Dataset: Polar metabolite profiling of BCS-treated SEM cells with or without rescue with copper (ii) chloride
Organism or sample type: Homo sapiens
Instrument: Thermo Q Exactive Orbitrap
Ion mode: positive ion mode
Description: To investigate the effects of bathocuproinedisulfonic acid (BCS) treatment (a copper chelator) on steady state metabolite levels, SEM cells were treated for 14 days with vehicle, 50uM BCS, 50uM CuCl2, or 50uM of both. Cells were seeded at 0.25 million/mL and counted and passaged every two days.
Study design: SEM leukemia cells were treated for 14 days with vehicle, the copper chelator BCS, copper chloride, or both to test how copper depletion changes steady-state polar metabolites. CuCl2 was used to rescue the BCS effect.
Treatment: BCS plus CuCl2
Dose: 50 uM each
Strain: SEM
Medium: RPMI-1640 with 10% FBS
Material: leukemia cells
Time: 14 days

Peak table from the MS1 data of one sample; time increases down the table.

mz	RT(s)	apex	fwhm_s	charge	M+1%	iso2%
404.981	370	1.1e5	68	-	-	-
186.124	370	8.9e4	87	-	-	-
126.091	370	7.8e4	71	-	-	-
832.901	370	7.8e4	10	-	-	-
183.102	370	7.8e4	83	-	-	-
161.107	370	7.7e4	9	-	-	-
151.039	370	6.3e4	10	-	-	-
517.420	370	5.2e4	9	-	-	-
512.912	370	5.2e4	9	-	-	-
90.055	371	4.5e5	29	-	-	-
123.040	371	9.9e4	63	-	-	-
226.159	371	7.3e4	37	-	-	-
170.081	371	5.5e4	10	-	-	-
72.044	371	5.5e4	15	-	-	-
506.256	372	1.3e5	78	-	-	-
198.185	372	9.7e4	69	-	-	-
250.988	372	8.7e4	66	-	-	-
370.232	372	7.4e4	18	-	-	-
212.087	372	7.3e4	21	-	-	-
162.112	372	6.0e4	21	-	-	-
230.139	372	5.8e4	28	-	-	-
134.118	374	2.3e5	26	-	-	-
273.108	374	2.2e5	53	-	-	-
229.199	374	1.8e5	65	-	-	-
147.080	374	1.6e5	84	-	-	-
201.087	374	1.1e5	25	-	-	-
154.086	374	9.6e4	92	-	-	-
139.075	374	9.1e4	71	-	-	-
365.205	374	8.7e4	57	-	-	-
513.085	374	8.3e4	56	-	-	-
216.086	374	8.0e4	21	-	-	-
305.141	374	7.6e4	61	-	-	-
217.059	374	6.8e4	18	-	-	-
202.144	374	6.4e4	35	-	-	-
294.205	374	5.7e4	12	-	-	-
163.148	374	5.5e4	30	-	-	-
101.071	374	5.5e4	83	-	-	-
830.903	375	1.7e5	32	-	-	-
245.194	375	8.7e4	66	-	-	-
301.088	375	7.9e4	81	-	-	-
107.070	375	5.5e4	29	-	-	-
836.906	377	4.4e5	40	-	-	-
199.180	377	1.9e5	165	-	-	-
852.881	377	1.5e5	38	1	51	-
156.065	377	8.6e4	50	-	-	-
172.170	377	7.4e4	67	-	-	-
293.195	377	6.6e4	28	-	-	-
402.965	377	6.2e4	19	3	89	-
200.055	377	6.1e4	58	-	-	-
237.037	377	6.1e4	27	-	-	-
131.086	377	5.5e4	10	-	-	-
503.247	377	5.1e4	10	-	-	-
102.055	378	5.3e5	34	-	-	-
450.932	378	1.8e5	31	-	-	-
270.115	378	1.1e5	71	-	-	-
466.906	378	8.0e4	53	-	-	-
235.080	378	7.4e4	68	-	-	-
143.081	378	6.7e4	19	-	-	-
630.045	380	5.8e5	53	1	27	17
130.159	380	3.4e5	27	-	-	-
496.938	380	1.6e5	58	-	-	-
312.126	380	1.1e5	53	-	-	-
838.904	381	1.2e5	40	-	-	-
260.113	381	1.1e5	34	-	-	-
238.089	381	1.1e5	60	-	-	-
228.123	381	7.2e4	49	-	-	-
145.985	381	7.0e4	73	-	-	-
503.230	381	5.7e4	10	-	-	-
456.917	381	5.6e4	48	-	-	-
75.055	381	5.5e4	31	-	-	-
150.052	383	8.6e4	24	-	-	-
161.096	383	6.0e4	44	-	-	-
192.138	384	1.0e5	84	-	-	-
356.166	384	6.9e4	56	-	-	-
185.117	384	6.0e4	10	-	-	-
197.154	384	5.8e4	16	-	-	-
155.075	386	2.2e5	22	-	-	-
159.092	386	2.1e5	21	-	-	-
151.058	386	1.3e5	10	-	-	-
170.060	386	1.0e5	19	-	-	-
364.105	386	7.4e4	18	-	-	-
153.127	386	5.2e4	13	-	-	-
118.065	387	2.0e5	27	-	-	-
185.165	387	1.4e5	25	-	-	-
189.123	387	8.0e4	64	-	-	-
200.128	387	6.7e4	53	-	-	-
84.044	387	5.1e4	18	-	-	-
444.378	389	5.6e5	135	1	28	-
137.045	389	4.6e5	21	-	-	-
146.060	389	4.1e5	21	-	-	-
461.358	389	3.4e5	119	-	-	-
438.219	389	1.8e5	129	-	-	-
204.087	389	1.8e5	60	-	-	-
370.118	389	1.5e5	18	-	-	-
441.269	389	1.5e5	62	-	-	-
386.162	389	1.4e5	132	-	-	-
435.218	389	1.3e5	99	-	-	-
302.243	389	1.3e5	71	-	-	-
477.368	389	7.9e4	65	-	-	-
157.064	389	6.2e4	18	-	-	-
140.044	390	4.1e5	24	-	-	-
186.076	390	1.7e5	25	-	-	-
157.078	390	1.0e5	18	-	-	-
150.053	390	8.9e4	9	-	-	-
139.049	390	8.3e4	38	-	-	-
601.068	390	7.5e4	16	-	-	-
254.175	390	7.3e4	32	-	-	-
327.077	390	6.9e4	54	-	-	-
111.059	390	6.4e4	19	-	-	-
202.017	390	6.1e4	43	-	-	-
102.091	390	5.6e4	55	-	-	-
130.065	390	5.6e4	27	-	-	-
159.076	392	6.2e5	15	-	-	-
157.071	392	2.3e5	22	-	-	-
144.081	392	2.1e5	21	-	-	-
132.081	392	1.5e5	18	-	-	-
412.388	392	7.7e4	86	-	-	-
164.067	392	7.7e4	74	-	-	-
126.055	392	7.6e4	58	-	-	-
230.139	392	6.8e4	16	-	-	-
279.093	392	6.4e4	53	-	-	-
87.104	392	6.1e4	30	-	-	-
221.092	392	6.0e4	18	-	-	-
374.361	392	5.0e4	10	-	-	-
107.065	393	1.6e5	22	-	-	-
151.058	393	7.3e4	13	-	-	-
368.162	393	6.6e4	46	-	-	-
410.372	393	6.1e4	48	-	-	-
646.019	393	5.5e4	42	-	-	-
252.997	393	5.4e4	43	-	-	-
108.060	393	5.4e4	10	-	-	-
156.079	395	1.9e5	19	-	-	-
170.117	395	1.8e5	35	-	-	-
440.942	395	1.7e5	55	-	-	-
185.117	395	7.0e4	36	-	-	-
121.086	395	5.5e4	25	-	-	-
185.128	396	4.0e5	89	-	-	-
150.001	396	5.6e4	7	-	-	-
441.003	396	5.2e4	25	-	-	-
518.256	398	2.4e5	125	1	33	-
428.383	398	1.1e5	132	-	-	-
457.303	398	1.0e5	112	-	-	-
286.248	399	1.1e5	126	-	-	-
210.100	399	8.6e4	109	-	-	-
308.117	399	6.8e4	22	-	-	-
297.191	399	5.3e4	30	-	-	-
250.092	402	6.3e4	19	-	-	-
204.134	402	6.2e4	12	-	-	-
219.174	402	6.1e4	48	-	-	-
202.144	402	6.1e4	31	-	-	-
182.027	404	3.6e5	52	-	-	-
235.154	404	5.2e4	34	-	-	-
203.103	407	5.6e5	18	1	9	-
178.123	407	2.8e5	16	-	-	-
118.123	407	1.0e5	16	-	-	-
194.997	407	8.7e4	55	-	-	-
282.120	407	8.7e4	12	-	-	-
820.913	407	7.0e4	39	-	-	-
804.938	408	1.9e5	40	1	37	-
111.055	408	1.6e5	16	-	-	-
188.165	408	5.2e4	7	-	-	-
90.091	409	3.7e5	13	-	-	-
372.991	409	2.5e5	28	1	14	-
304.050	409	1.8e5	61	-	-	-
156.991	409	8.2e4	59	-	-	-
124.024	409	6.4e4	25	-	-	-
386.970	409	5.9e4	27	-	-	-
236.073	409	5.0e4	30	-	-	-
173.165	411	3.7e5	13	-	-	-
359.012	411	2.4e5	31	-	-	-
134.081	411	2.3e5	19	-	-	-
386.988	411	1.1e5	24	-	-	-
391.002	411	9.5e4	64	-	-	-
115.964	411	5.2e4	28	-	-	-
113.107	412	2.9e5	19	-	-	-
207.017	412	1.8e5	76	-	-	-
782.955	412	1.6e5	39	1	45	-
150.091	412	9.4e4	10	-	-	-
375.006	414	1.4e5	36	-	-	-
178.986	414	9.6e4	89	-	-	-
148.097	415	3.0e5	21	-	-	-
462.361	415	8.5e4	75	-	-	-
503.230	415	6.7e4	39	-	-	-
750.981	415	6.7e4	22	-	-	-
115.123	415	6.4e4	56	-	-	-
193.002	417	1.9e5	77	-	-	-
139.988	417	1.2e5	92	-	-	-
141.139	417	7.2e4	10	-	-	-
402.964	417	7.0e4	33	-	-	-
132.066	417	6.0e4	39	-	-	-
189.993	417	5.4e4	24	-	-	-
130.086	418	2.7e5	18	-	-	-
772.964	418	1.6e5	24	1	33	-
214.984	418	1.2e5	48	-	-	-
345.086	420	3.1e5	13	1	25	-
788.939	420	6.3e4	16	-	-	-
129.066	423	4.1e5	12	-	-	-
408.970	423	3.5e5	27	-	-	-
116.107	423	8.8e4	22	-	-	-
200.968	423	6.2e4	27	-	-	-
